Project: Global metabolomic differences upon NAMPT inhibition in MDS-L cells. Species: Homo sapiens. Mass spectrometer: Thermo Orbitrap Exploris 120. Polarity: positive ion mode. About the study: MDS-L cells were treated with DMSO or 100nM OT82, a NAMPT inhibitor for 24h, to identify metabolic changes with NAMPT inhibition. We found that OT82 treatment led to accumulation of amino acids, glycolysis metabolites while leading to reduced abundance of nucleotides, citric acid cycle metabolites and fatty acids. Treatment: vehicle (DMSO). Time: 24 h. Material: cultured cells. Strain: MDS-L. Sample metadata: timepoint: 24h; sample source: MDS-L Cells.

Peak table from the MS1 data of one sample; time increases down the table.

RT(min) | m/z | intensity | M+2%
3.08 | 83.061 | 4.3e5 | -
3.08 | 87.092 | 2.6e5 | -
3.08 | 128.118 | 2.6e5 | -
3.08 | 140.082 | 1.7e5 | -
3.08 | 123.079 | 1.6e5 | -
3.08 | 126.103 | 1.6e5 | -
3.08 | 163.098 | 1.2e5 | -
3.08 | 98.071 | 7.0e4 | -
3.08 | 95.061 | 6.6e4 | -
3.08 | 107.061 | 6.3e4 | -
3.08 | 138.103 | 5.1e4 | -
3.08 | 96.068 | 4.5e4 | -
3.08 | 70.065 | 4.4e4 | -
3.08 | 125.107 | 4.1e4 | -
3.08 | 140.118 | 3.6e4 | -
3.08 | 114.103 | 3.4e4 | -
3.08 | 114.074 | 3.0e4 | -
3.09 | 111.092 | 1.2e5 | -
3.09 | 112.087 | 8.1e4 | -
3.09 | 113.107 | 7.6e4 | -
3.09 | 153.113 | 6.7e4 | -
3.10 | 408.309 | 2.1e5 | -
3.11 | 226.180 | 7.0e4 | -
3.11 | 431.384 | 6.5e4 | -
3.11 | 376.319 | 6.3e4 | -
3.11 | 250.178 | 5.0e4 | -
3.11 | 110.522 | 5.4e4 | -
3.12 | 830.568 | 3.0e4 | -
3.12 | 832.584 | 4.6e4 | -
3.12 | 781.556 | 3.7e4 | -
3.13 | 160.074 | 3.6e4 | -
3.14 | 99.055 | 4.4e5 | -
3.14 | 128.118 | 2.5e5 | -
3.14 | 87.092 | 2.0e5 | -
3.14 | 126.103 | 1.6e5 | -
3.14 | 163.098 | 1.5e5 | -
3.14 | 111.092 | 1.2e5 | -
3.14 | 112.087 | 1.1e5 | -
3.14 | 153.113 | 1.1e5 | -
3.14 | 97.076 | 1.0e5 | -
3.14 | 110.071 | 1.0e5 | -
3.14 | 113.108 | 8.2e4 | -
3.14 | 167.129 | 6.8e4 | -
3.14 | 179.093 | 6.4e4 | -
3.14 | 122.071 | 6.2e4 | -
3.14 | 107.061 | 5.9e4 | -
3.14 | 136.087 | 5.3e4 | -
3.14 | 161.082 | 4.8e4 | -
3.14 | 176.106 | 4.7e4 | -
3.14 | 151.098 | 4.2e4 | -
3.14 | 140.118 | 4.1e4 | -
3.14 | 202.109 | 3.5e4 | -
3.14 | 154.134 | 3.5e4 | -
3.14 | 152.118 | 3.3e4 | -
3.14 | 194.140 | 2.9e4 | -
3.14 | 179.129 | 2.9e4 | -
3.16 | 408.309 | 1.2e5 | -
3.17 | 228.196 | 5.1e4 | -
3.17 | 431.385 | 2.9e4 | -
3.20 | 99.055 | 2.2e5 | -
3.20 | 83.061 | 1.6e5 | -
3.20 | 153.113 | 7.3e4 | -
3.20 | 97.076 | 5.3e4 | -
3.20 | 160.074 | 3.8e4 | -
3.20 | 110.522 | 3.9e4 | -
3.23 | 103.956 | 7.5e4 | -
3.25 | 87.092 | 2.3e5 | -
3.25 | 153.113 | 5.7e4 | -
3.25 | 99.092 | 4.7e4 | -
3.25 | 179.093 | 4.6e4 | -
3.25 | 140.118 | 3.8e4 | -
3.25 | 176.106 | 3.8e4 | -
3.25 | 155.129 | 3.7e4 | -
3.25 | 161.082 | 2.8e4 | -
3.26 | 99.055 | 3.7e5 | -
3.26 | 85.076 | 3.5e5 | -
3.26 | 83.061 | 2.0e5 | -
3.26 | 111.092 | 1.0e5 | -
3.26 | 163.098 | 8.1e4 | -
3.26 | 113.107 | 6.9e4 | -
3.28 | 649.125 | 5.0e4 | 45
3.29 | 633.151 | 3.4e5 | 32
3.29 | 628.195 | 1.2e5 | 29
3.29 | 656.227 | 1.1e5 | 34
3.33 | 83.061 | 4.2e5 | -
3.33 | 163.098 | 1.6e5 | -
3.33 | 110.071 | 1.0e5 | -
3.33 | 98.071 | 7.4e4 | -
3.33 | 151.098 | 4.1e4 | -
3.34 | 107.061 | 8.5e4 | -
3.34 | 99.092 | 6.0e4 | -
3.34 | 148.087 | 3.8e4 | -
3.34 | 99.055 | 4.7e5 | -
3.34 | 140.082 | 1.8e5 | -
3.34 | 97.076 | 1.0e5 | -
3.34 | 122.071 | 6.3e4 | -
3.34 | 108.068 | 4.4e4 | -
3.34 | 149.082 | 4.1e4 | -
3.34 | 135.079 | 2.8e4 | -
3.35 | 176.106 | 3.9e4 | -
3.35 | 111.092 | 1.4e5 | -
3.35 | 113.107 | 9.8e4 | -
3.35 | 153.113 | 7.6e4 | -
3.35 | 167.129 | 5.0e4 | -
3.35 | 154.134 | 2.8e4 | -
3.37 | 87.092 | 2.9e5 | -
3.37 | 95.061 | 8.2e4 | -
3.37 | 136.087 | 6.4e4 | -
3.37 | 160.074 | 3.5e4 | -
3.38 | 179.093 | 7.4e4 | -
3.38 | 202.109 | 3.8e4 | -
3.39 | 99.055 | 4.6e5 | -
3.39 | 83.061 | 3.5e5 | -
3.39 | 153.113 | 8.3e4 | -
3.39 | 107.061 | 6.9e4 | -
3.39 | 161.082 | 4.0e4 | -
3.39 | 125.090 | 3.7e4 | -
3.39 | 167.093 | 3.1e4 | -
3.39 | 123.079 | 1.8e5 | -
3.39 | 98.071 | 6.7e4 | -
3.39 | 131.082 | 3.2e4 | -
3.40 | 698.500 | 5.3e4 | -
3.40 | 112.087 | 1.1e5 | -
3.40 | 99.092 | 5.8e4 | -
3.40 | 96.068 | 5.6e4 | -
3.40 | 155.129 | 5.3e4 | -
3.40 | 138.103 | 5.3e4 | -
3.40 | 140.118 | 5.0e4 | -
3.40 | 114.103 | 4.6e4 | -
3.40 | 125.107 | 3.9e4 | -
3.40 | 675.423 | 3.4e4 | -
3.40 | 101.035 | 3.3e4 | -
3.40 | 101.108 | 3.1e4 | -
3.41 | 128.118 | 2.4e5 | -
3.41 | 87.092 | 2.2e5 | -
3.41 | 126.103 | 1.7e5 | -
3.41 | 111.092 | 1.4e5 | -
3.41 | 113.107 | 9.6e4 | -
3.41 | 70.065 | 3.4e4 | -
3.42 | 110.522 | 4.2e4 | -
3.43 | 110.522 | 4.2e4 | -
3.46 | 638.338 | 2.2e5 | 7
3.46 | 694.400 | 4.1e4 | -
3.46 | 110.522 | 3.3e4 | -
3.47 | 621.311 | 1.1e5 | 11
3.47 | 684.319 | 9.4e4 | -
3.47 | 659.267 | 5.0e4 | -
3.47 | 87.092 | 3.7e5 | -
3.47 | 83.061 | 3.6e5 | -
3.47 | 128.118 | 3.2e5 | -
3.47 | 123.079 | 2.0e5 | -
3.47 | 126.103 | 1.7e5 | -
3.47 | 140.082 | 1.7e5 | -
3.47 | 111.092 | 1.6e5 | -
3.47 | 113.107 | 1.4e5 | -
3.47 | 112.087 | 1.4e5 | -
3.47 | 97.076 | 1.0e5 | -
3.47 | 153.113 | 8.7e4 | -
3.47 | 110.071 | 7.8e4 | -
3.47 | 107.061 | 7.5e4 | -
3.47 | 98.071 | 6.9e4 | -
3.47 | 96.068 | 6.4e4 | -
3.47 | 122.071 | 6.4e4 | -
3.47 | 155.129 | 5.9e4 | -
3.47 | 114.103 | 5.8e4 | -
3.47 | 136.087 | 5.6e4 | -
3.47 | 169.145 | 4.9e4 | -
3.47 | 149.082 | 4.9e4 | -
3.47 | 101.108 | 4.9e4 | -
3.47 | 140.118 | 4.7e4 | -
3.47 | 125.107 | 4.5e4 | -
3.47 | 142.134 | 3.7e4 | -
3.47 | 154.134 | 3.6e4 | -
3.49 | 111.020 | 1.1e5 | -
3.49 | 163.098 | 1.3e5 | -
3.49 | 179.093 | 4.9e4 | -
3.51 | 726.530 | 3.2e4 | -
3.53 | 121.966 | 1.4e5 | -
3.54 | 111.092 | 1.2e5 | -
3.54 | 111.020 | 1.0e5 | -
3.54 | 110.522 | 4.7e4 | -
3.55 | 83.061 | 3.0e5 | -
3.55 | 95.061 | 5.4e4 | -
3.55 | 99.055 | 4.4e5 | -
3.55 | 107.061 | 8.4e4 | -
3.55 | 82.053 | 3.7e4 | -
3.56 | 163.098 | 1.4e5 | -
3.56 | 111.020 | 1.2e5 | -
3.56 | 153.113 | 8.0e4 | -
3.56 | 202.109 | 4.5e4 | -
3.56 | 161.082 | 4.2e4 | -
3.56 | 136.087 | 4.0e4 | -
3.56 | 160.074 | 3.2e4 | -
3.58 | 310.310 | 3.8e4 | -
3.58 | 112.087 | 1.5e5 | -
3.58 | 140.082 | 1.5e5 | -
3.58 | 97.076 | 1.4e5 | -
3.58 | 155.129 | 7.3e4 | -
3.58 | 169.145 | 6.7e4 | -
3.58 | 151.098 | 5.3e4 | -
3.58 | 101.035 | 5.1e4 | -
3.58 | 154.134 | 5.0e4 | -
3.58 | 135.079 | 3.6e4 | -
3.58 | 181.145 | 3.6e4 | -
3.58 | 130.134 | 3.6e4 | -
3.58 | 131.082 | 3.5e4 | -
3.58 | 142.134 | 3.3e4 | -
3.58 | 179.129 | 3.2e4 | -
3.59 | 98.071 | 9.5e4 | -
3.60 | 125.107 | 4.9e4 | -
3.60 | 559.092 | 4.2e4 | -
3.60 | 83.061 | 4.3e5 | -
3.60 | 543.118 | 2.5e5 | -
3.60 | 111.092 | 9.3e4 | -
3.60 | 103.956 | 8.8e4 | -
3.60 | 113.107 | 8.6e4 | -
3.60 | 95.061 | 7.6e4 | -
3.60 | 108.068 | 4.8e4 | -
3.60 | 149.082 | 4.1e4 | -
3.60 | 72.081 | 3.3e4 | -
3.61 | 163.098 | 2.1e5 | -
3.61 | 148.087 | 5.2e4 | -
3.61 | 200.093 | 4.0e4 | -
3.61 | 138.066 | 3.0e4 | -
3.61 | 194.140 | 2.9e4 | -
3.61 | 121.966 | 1.7e5 | -
3.61 | 111.020 | 1.4e5 | -
3.61 | 520.139 | 3.2e4 | -
3.61 | 80.037 | 1.8e5 | -
3.61 | 131.904 | 4.8e4 | -
3.62 | 557.095 | 1.4e5 | -
3.62 | 544.118 | 8.4e4 | -
3.62 | 105.954 | 5.0e4 | -
3.62 | 611.185 | 4.2e5 | -
3.62 | 638.216 | 1.2e5 | 31
3.62 | 519.139 | 8.2e4 | -
3.62 | 614.179 | 4.3e4 | -
3.62 | 70.065 | 3.9e4 | -
3.62 | 545.115 | 3.0e4 | -
3.63 | 128.118 | 3.6e5 | -
3.63 | 126.103 | 1.9e5 | -
3.63 | 112.087 | 1.3e5 | -
3.63 | 179.093 | 1.0e5 | -
3.63 | 153.113 | 9.0e4 | -
3.63 | 176.106 | 8.2e4 | -
3.63 | 167.129 | 7.7e4 | -
3.63 | 161.082 | 6.8e4 | -
3.63 | 202.109 | 5.8e4 | -
3.63 | 154.134 | 4.5e4 | -
3.63 | 167.093 | 4.5e4 | -
3.63 | 114.103 | 4.2e4 | -
3.63 | 151.098 | 3.9e4 | -
3.63 | 152.118 | 3.2e4 | -
3.64 | 83.061 | 4.0e5 | -
3.64 | 87.092 | 3.9e5 | -
3.64 | 113.107 | 1.5e5 | -
3.64 | 111.092 | 1.4e5 | -
3.64 | 97.076 | 1.4e5 | -
3.64 | 110.071 | 9.6e4 | -
3.64 | 99.092 | 9.4e4 | -
3.64 | 122.071 | 7.1e4 | -
3.64 | 96.068 | 6.1e4 | -
3.64 | 138.103 | 5.5e4 | -
3.64 | 140.118 | 5.4e4 | -
3.64 | 101.108 | 4.6e4 | -
3.64 | 142.134 | 3.4e4 | -
3.64 | 121.064 | 3.2e4 | -
3.65 | 613.182 | 1.1e5 | -
3.65 | 781.188 | 6.6e4 | 58
3.66 | 111.020 | 1.0e5 | -
3.67 | 612.181 | 2.8e5 | -
3.68 | 110.522 | 4.8e4 | -
3.69 | 111.020 | 1.1e5 | -
3.70 | 83.061 | 4.0e5 | -
3.70 | 123.079 | 2.9e5 | -
3.70 | 87.092 | 2.7e5 | -
3.70 | 128.118 | 2.0e5 | -
3.70 | 140.082 | 1.4e5 | -
3.70 | 163.098 | 1.4e5 | -
3.70 | 111.092 | 1.1e5 | -
3.70 | 110.071 | 1.1e5 | -
3.70 | 112.087 | 9.8e4 | -
3.70 | 122.071 | 9.5e4 | -
3.70 | 96.068 | 8.2e4 | -
3.70 | 153.113 | 7.7e4 | -
3.70 | 95.061 | 7.5e4 | -
3.70 | 107.061 | 6.5e4 | -
3.70 | 136.087 | 5.0e4 | -
3.70 | 155.129 | 4.4e4 | -
3.70 | 148.087 | 4.3e4 | -
3.70 | 167.093 | 3.6e4 | -
3.70 | 135.079 | 3.5e4 | -
3.70 | 131.082 | 3.2e4 | -
3.70 | 120.056 | 3.1e4 | -
3.70 | 121.064 | 3.0e4 | -
3.71 | 167.129 | 3.8e4 | -
3.71 | 101.035 | 3.7e4 | -
3.71 | 708.512 | 1.3e5 | -
3.72 | 685.436 | 8.5e4 | 10
3.73 | 709.516 | 6.4e4 | -
3.74 | 103.956 | 1.1e5 | -
3.74 | 111.092 | 8.5e4 | -
3.75 | 174.128 | 1.3e5 | -
3.76 | 99.055 | 4.6e5 | -
3.76 | 87.092 | 2.7e5 | -
3.76 | 128.118 | 2.5e5 | -
3.76 | 436.342 | 1.4e5 | -
3.76 | 126.103 | 1.2e5 | -
3.76 | 111.092 | 1.1e5 | -
3.76 | 97.076 | 1.0e5 | -
3.76 | 113.108 | 1.0e5 | -
3.76 | 112.087 | 8.5e4 | -
3.76 | 107.967 | 6.3e4 | -
3.76 | 311.929 | 5.3e4 | -
3.76 | 95.061 | 5.0e4 | -
3.76 | 481.254 | 4.1e4 | -
3.76 | 70.065 | 3.1e4 | -
3.76 | 803.544 | 3.4e5 | 23
3.76 | 217.105 | 1.6e5 | -
3.76 | 326.877 | 1.5e5 | -
3.76 | 243.942 | 1.5e5 | -
3.76 | 447.904 | 1.2e5 | -
3.76 | 261.131 | 1.1e5 | -
3.76 | 454.293 | 1.0e5 | -
3.76 | 530.839 | 1.0e5 | -
3.76 | 379.917 | 7.9e4 | -
3.76 | 284.910 | 7.1e4 | -
3.76 | 515.892 | 5.5e4 | -
3.76 | 583.879 | 4.6e4 | -
3.76 | 127.087 | 4.6e4 | -
3.76 | 651.867 | 4.5e4 | -
3.76 | 175.954 | 3.7e4 | -
3.76 | 122.097 | 3.6e4 | -
3.77 | 130.159 | 3.9e5 | -
3.77 | 388.851 | 1.9e5 | -
3.77 | 252.876 | 1.7e5 | -
3.77 | 320.864 | 1.7e5 | -
3.77 | 456.839 | 1.5e5 | -
3.77 | 162.907 | 1.3e5 | -
3.77 | 184.889 | 1.3e5 | -
3.77 | 524.826 | 1.1e5 | -
3.77 | 462.852 | 9.7e4 | -
3.77 | 666.815 | 5.7e4 | -
3.77 | 598.827 | 5.3e4 | -
3.77 | 728.789 | 4.9e4 | -
3.77 | 298.882 | 4.8e4 | -
3.77 | 796.776 | 3.7e4 | -
3.77 | 734.802 | 3.3e4 | -
3.77 | 112.112 | 2.4e5 | -
3.77 | 163.098 | 1.4e5 | -
3.77 | 179.093 | 1.0e5 | -
3.77 | 592.814 | 8.8e4 | -
3.77 | 153.113 | 7.4e4 | -
3.77 | 115.123 | 6.6e4 | -
3.77 | 105.043 | 6.6e4 | -
3.77 | 161.082 | 6.3e4 | -
3.77 | 873.334 | 6.1e4 | -
3.77 | 660.801 | 6.0e4 | -
3.77 | 305.157 | 5.9e4 | -
3.77 | 229.141 | 5.8e4 | -
3.77 | 365.194 | 5.7e4 | -
3.77 | 155.129 | 5.7e4 | -
3.77 | 176.106 | 4.9e4 | -
3.77 | 349.183 | 3.4e4 | -
3.77 | 864.764 | 3.0e4 | -
3.78 | 216.923 | 4.6e5 | -
3.78 | 83.060 | 4.2e5 | -
3.78 | 472.902 | 3.9e5 | -
3.78 | 420.885 | 3.2e5 | -
3.78 | 488.873 | 2.8e5 | -
3.78 | 352.898 | 2.3e5 | -
3.78 | 556.860 | 2.2e5 | -
3.78 | 872.833 | 1.9e5 | -
3.78 | 393.298 | 1.8e5 | -
3.78 | 624.848 | 1.6e5 | -
3.78 | 744.852 | 1.5e5 | -
3.78 | 974.814 | 1.5e5 | -
3.78 | 692.835 | 1.5e5 | -
3.78 | 218.920 | 1.4e5 | -
3.78 | 760.823 | 1.3e5 | -
3.78 | 736.858 | 1.2e5 | -
3.78 | 116.082 | 1.1e5 | -
3.78 | 422.882 | 1.0e5 | -
3.78 | 110.071 | 1.0e5 | -
3.78 | 828.810 | 9.5e4 | -
3.78 | 354.895 | 8.6e4 | -
3.78 | 490.869 | 8.2e4 | -
3.78 | 880.827 | 7.9e4 | -
3.78 | 896.797 | 7.8e4 | -
3.78 | 907.328 | 6.5e4 | -
3.78 | 859.833 | 6.4e4 | -
3.78 | 558.857 | 6.2e4 | -
3.78 | 626.845 | 6.2e4 | -
3.78 | 901.812 | 5.7e4 | -
3.78 | 791.845 | 5.6e4 | -
3.78 | 756.554 | 5.6e4 | -
3.78 | 893.827 | 5.4e4 | -
3.78 | 812.840 | 5.2e4 | -
3.78 | 449.294 | 4.7e4 | -
3.78 | 935.805 | 4.4e4 | -
